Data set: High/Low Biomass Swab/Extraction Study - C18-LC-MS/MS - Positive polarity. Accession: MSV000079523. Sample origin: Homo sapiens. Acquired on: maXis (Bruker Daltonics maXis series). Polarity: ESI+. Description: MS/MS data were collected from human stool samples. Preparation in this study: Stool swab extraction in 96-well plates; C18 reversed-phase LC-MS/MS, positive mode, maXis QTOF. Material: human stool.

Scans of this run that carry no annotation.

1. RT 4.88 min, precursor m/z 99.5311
abundant:
79.018, 97.029, 97.989
less abundant:
94.073

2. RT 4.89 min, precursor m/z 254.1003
abundant:
84.960, 87.043, 88.048, 110.983, 133.971, 145.861, 169.015, 170.027, 172.096, 173.105, 178.003, 182.995, 188.089, 216.046, 226.949, 229.990, 235.202, 249.971, 254.098
less abundant:
107.049, 158.031

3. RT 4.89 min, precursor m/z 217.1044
abundant:
136.075, 158.085, 160.989, 164.000, 177.033, 188.059, 217.105
less abundant:
107.103, 161.007, 169.994, 176.993, 179.004

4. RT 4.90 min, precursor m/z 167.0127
abundant:
84.960, 85.965, 100.082, 124.087, 125.985, 135.094, 139.976, 143.997, 144.025, 145.002
less abundant:
105.031
low abundance:
154.969

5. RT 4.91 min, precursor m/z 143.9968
abundant:
84.960, 98.995, 100.074, 101.948, 103.954, 104.008, 121.965, 122.020, 125.988, 132.047, 143.995

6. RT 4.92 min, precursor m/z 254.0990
abundant:
89.062, 97.101, 113.966, 154.950, 163.148, 171.004, 172.097, 173.107, 189.113, 193.994, 195.014, 217.131, 219.122, 237.145, 239.144, 240.905, 245.185, 254.101
less abundant:
142.125, 179.012, 190.043, 193.850, 195.114, 214.916, 234.824, 239.150, 239.163

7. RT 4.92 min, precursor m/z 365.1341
abundant:
172.100, 186.866, 186.994, 194.083, 201.103, 204.998, 239.131, 251.076, 273.909, 275.048, 280.156, 282.130, 282.908, 322.115, 326.002, 365.132
less abundant:
235.904, 243.876, 254.100, 276.052, 293.796, 302.948, 306.109, 307.069, 307.948, 313.943, 321.131, 321.966, 323.988, 331.026, 335.013, 335.195, 335.257, 341.224, 344.069, 347.967

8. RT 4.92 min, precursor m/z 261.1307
abundant:
107.047, 161.967, 162.007, 180.019, 191.026, 239.017, 239.134, 245.132, 261.129
less abundant:
114.092, 129.987, 144.013, 154.831, 160.985, 174.125, 178.962, 184.056, 186.112, 198.002, 201.075, 203.008, 203.036, 218.043, 221.998, 238.943
low abundance:
143.996, 183.008

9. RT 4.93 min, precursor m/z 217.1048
abundant:
105.030, 133.965, 217.105
less abundant:
109.100, 125.101, 129.987, 140.999, 158.081, 163.069, 171.983, 175.974, 176.933, 177.075, 195.045, 207.059

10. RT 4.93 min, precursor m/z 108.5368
abundant:
87.006, 87.887, 96.009, 97.992, 98.900, 106.031

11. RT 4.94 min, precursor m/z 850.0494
abundant:
193.997, 234.955, 248.847, 248.918, 250.188, 254.109, 282.100, 295.841, 319.939, 324.894, 326.106, 357.962, 359.978, 361.110, 365.730, 368.099, 388.989, 414.098, 444.813, 454.318, 457.996, 487.943, 535.910, 544.960, 546.906, 564.070, 576.047, 588.414, 602.961, 630.646, 675.963, 676.195, 685.003, 730.887, 808.005, 809.012

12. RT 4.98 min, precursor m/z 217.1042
abundant:
111.115, 114.985, 132.971, 141.055, 153.124, 177.023, 195.056, 197.010, 198.955, 200.937, 205.132, 217.107
less abundant:
95.006, 97.989, 105.033, 125.099, 128.983, 133.966, 139.999, 151.940, 158.081

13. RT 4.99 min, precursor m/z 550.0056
abundant:
120.083, 140.994, 168.977, 188.987, 242.147, 317.299, 319.203, 320.825, 323.221, 335.220, 337.103, 338.098, 342.923, 344.324, 371.153, 404.477, 405.137, 406.663, 427.096, 434.043, 447.929, 453.023, 464.983, 481.299, 485.763, 491.124, 498.980, 500.927, 509.193, 519.004, 519.505, 521.024, 525.983, 526.988, 527.487, 529.097

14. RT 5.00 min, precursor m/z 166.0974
abundant:
84.959, 100.985, 122.014, 123.994, 124.087, 125.989, 126.961, 139.976, 143.995, 144.037, 144.981, 145.000, 149.942, 149.981, 152.038, 155.973, 159.015, 162.002, 166.096
less abundant:
87.911, 105.030
low abundance:
116.867

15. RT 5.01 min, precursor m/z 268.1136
abundant:
95.086, 100.991, 112.994, 136.986, 149.057, 160.992, 172.096, 173.096, 186.112, 187.116, 194.130, 203.992, 212.003, 221.888, 226.027, 230.095, 236.118, 247.013, 251.145, 254.040, 255.010, 265.019, 268.112
less abundant:
215.079, 265.054

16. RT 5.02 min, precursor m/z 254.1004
abundant:
119.969, 136.024, 163.153, 172.097, 175.091, 180.003, 213.130, 239.149, 243.107, 254.099
less abundant:
99.988, 151.982, 152.838, 170.972, 173.101, 174.104, 177.165, 178.993, 179.097, 186.106, 191.039, 195.982, 212.010, 213.008, 214.011, 215.004, 215.039, 229.984, 230.925, 231.933, 233.069, 236.148, 237.188, 238.089, 247.970, 251.057

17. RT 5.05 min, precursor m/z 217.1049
abundant:
217.103
less abundant:
101.061, 114.107, 117.005, 121.118, 134.893, 140.994, 145.065, 148.066, 151.983, 157.018, 158.082, 159.969, 165.035, 169.978, 171.985, 172.095, 176.021, 176.095, 176.911, 176.933, 177.015, 177.118, 179.001, 186.041, 191.018, 194.102, 195.048, 201.086, 201.154, 209.932, 210.919
low abundance:
178.008

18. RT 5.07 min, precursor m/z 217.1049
abundant:
217.105
less abundant:
83.008, 97.994, 105.029, 130.982, 135.962, 136.918, 142.020, 146.960, 151.982, 153.045, 158.084, 161.098, 173.001, 179.023, 181.125, 187.138, 192.960, 194.967, 213.988, 215.199
low abundance:
124.081

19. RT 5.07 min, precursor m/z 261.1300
abundant:
116.002, 215.062, 261.131
less abundant:
97.103, 141.091, 143.995, 173.928, 199.016, 201.038, 202.097, 204.026, 219.137, 220.936, 220.966, 238.040, 238.943, 242.057, 243.045, 243.119
low abundance:
223.280

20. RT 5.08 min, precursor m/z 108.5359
abundant:
79.016, 87.008, 97.992, 107.002

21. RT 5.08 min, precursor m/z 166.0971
abundant:
84.959, 96.054, 97.967, 97.992, 98.985, 111.039, 120.087, 124.090, 125.086, 125.987, 142.841, 143.036, 143.995, 144.981, 148.093, 149.942, 149.959, 152.092, 162.013, 166.098
less abundant:
144.019, 145.017, 147.078

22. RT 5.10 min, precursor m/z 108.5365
abundant:
87.000, 96.013, 97.027, 97.993, 98.985

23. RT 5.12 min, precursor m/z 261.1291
abundant:
261.129
less abundant:
113.066, 143.999, 155.954, 167.113, 177.950, 179.963, 186.109, 198.123, 203.032, 221.865, 228.079, 233.070, 236.991, 239.927, 240.929, 244.949, 245.076

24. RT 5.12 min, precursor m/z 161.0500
abundant:
84.959, 101.949, 120.024, 129.026, 137.004, 138.030, 141.043, 143.996, 147.040, 156.045, 158.104, 158.842

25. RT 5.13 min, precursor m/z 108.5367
abundant:
87.000, 96.011, 98.016

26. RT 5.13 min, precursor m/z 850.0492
abundant:
104.103, 143.081, 151.071, 181.093, 212.078, 222.016, 299.945, 327.166, 353.201, 359.947, 373.175, 385.976, 386.968, 446.731, 469.957, 470.759, 528.635, 530.699, 588.486, 613.105, 630.913, 634.105, 653.339, 675.980, 692.318, 696.021, 699.897, 710.923, 727.349, 766.793, 784.428, 808.001, 808.983, 809.001, 809.019, 850.051

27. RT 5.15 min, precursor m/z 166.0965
abundant:
84.958, 97.990, 116.045, 124.088, 125.985, 126.997, 143.996, 166.097
less abundant:
105.031, 125.082, 131.949, 150.076

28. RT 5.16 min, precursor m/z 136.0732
abundant:
98.947, 124.052, 136.074
less abundant:
74.904, 104.043, 117.957, 133.056
low abundance:
127.041

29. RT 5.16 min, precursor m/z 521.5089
abundant:
130.087, 165.056, 192.902, 250.915, 264.129, 268.115, 286.942, 289.961, 295.143, 297.848, 310.994, 320.910, 334.944, 335.967, 337.163, 339.218, 339.940, 390.882, 392.444, 414.365, 428.725, 437.189, 451.948, 475.043, 481.356, 489.015, 498.492, 499.002, 507.493, 511.605, 519.315
less abundant:
225.075, 298.940, 339.105, 344.818, 427.523

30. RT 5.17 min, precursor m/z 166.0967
abundant:
84.959, 102.970, 105.035, 124.086, 125.988, 143.996, 147.035, 148.994, 166.098
less abundant:
147.083, 162.005

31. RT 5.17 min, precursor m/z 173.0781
abundant:
94.981, 97.064, 105.043, 114.089, 131.930, 132.006, 147.042, 148.032, 149.942, 150.015, 150.883, 155.106, 156.045, 160.898, 162.091, 164.023, 173.079
less abundant:
125.986, 160.971
low abundance:
110.026, 129.080

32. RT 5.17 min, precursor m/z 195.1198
abundant:
113.945, 133.088, 135.927, 136.075, 138.173, 139.088, 140.954, 144.983, 152.966, 155.088, 158.014, 171.053, 195.116
less abundant:
107.072, 111.980, 123.042, 136.949, 185.066

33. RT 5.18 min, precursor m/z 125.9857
abundant:
84.959, 85.075, 85.961, 89.936, 97.994, 115.049, 124.049, 124.076

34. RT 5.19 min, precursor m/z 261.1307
abundant:
97.992, 101.057, 106.035, 132.905, 143.995, 161.984, 186.872, 189.096, 209.043, 214.922, 218.987, 219.016, 221.039, 233.039, 237.985, 257.072
less abundant:
132.983, 217.076

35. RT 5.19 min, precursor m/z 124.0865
abundant:
124.088
less abundant:
91.950

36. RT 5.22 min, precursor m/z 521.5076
abundant:
114.092, 150.966, 213.976, 221.959, 237.112, 279.109, 281.135, 287.020, 291.938, 299.917, 308.213, 323.229, 324.199, 342.268, 342.912, 350.907, 375.756, 404.488, 409.896, 417.929, 433.944, 434.097, 440.074, 446.285, 451.492, 454.017, 459.511, 461.987, 463.205, 483.325, 493.263, 497.240, 498.489, 502.459, 507.497, 510.003

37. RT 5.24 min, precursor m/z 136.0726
abundant:
97.996, 110.972, 113.034, 125.017, 136.073
less abundant:
115.049

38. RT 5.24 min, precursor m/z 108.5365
abundant:
88.511, 98.512, 106.517
less abundant:
87.000, 89.503, 106.626

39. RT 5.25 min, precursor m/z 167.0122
abundant:
84.959, 95.051, 102.970, 124.083, 125.090, 125.985, 126.985, 143.998, 146.053, 150.066, 162.002, 164.066
less abundant:
149.939, 154.075, 162.020, 163.011

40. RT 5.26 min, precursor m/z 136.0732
abundant:
124.551, 125.001, 136.072
less abundant:
124.276
